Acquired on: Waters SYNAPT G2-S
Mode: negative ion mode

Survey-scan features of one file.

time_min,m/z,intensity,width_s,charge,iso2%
13.38,439.268,3.3e2,16,-,-
13.44,102.933,2.9e3,17,-,-
13.44,435.200,2.5e3,20,-,-
13.44,573.172,1.1e3,15,-,-
13.44,114.989,8.7e2,17,-,-
13.50,344.150,2.1e3,25,1,-
13.50,437.214,2.0e3,15,-,-
13.50,433.231,1.5e3,15,-,-
13.50,150.915,1.3e3,32,-,-
13.50,316.867,5.0e2,12,-,-
13.58,289.971,2.0e3,25,-,-
13.58,144.045,9.3e2,20,-,-
13.58,129.976,8.6e2,25,-,-
13.58,348.999,7.7e2,13,-,-
13.58,136.863,6.0e2,48,-,-
13.58,326.900,6.0e2,28,-,-
13.58,111.009,5.8e2,42,-,-
13.58,378.007,5.5e2,16,-,-
13.58,237.886,4.9e2,36,-,-
13.58,193.897,4.4e2,28,-,-
13.64,280.971,2.8e3,21,-,-
13.64,214.964,1.9e3,16,-,-
13.64,152.895,1.7e3,44,-,-
13.64,254.956,1.3e3,28,-,-
13.64,149.994,1.0e3,16,-,-
13.64,230.995,9.8e2,33,-,-
13.64,153.019,9.1e2,24,-,-
13.64,268.866,8.8e2,28,-,-
13.64,114.934,8.3e2,16,-,-
13.64,264.870,7.9e2,49,-,-
13.64,164.927,7.3e2,42,-,-
13.64,321.041,6.8e2,28,-,-
13.64,200.880,6.7e2,20,-,-
13.64,326.841,5.6e2,33,-,-
13.64,280.837,5.2e2,36,-,-
13.64,160.018,4.8e2,28,-,-
13.64,246.885,4.7e2,33,-,-
13.64,285.940,3.8e2,45,-,-
13.64,135.044,3.3e2,28,-,-
13.64,342.811,3.2e2,20,-,-
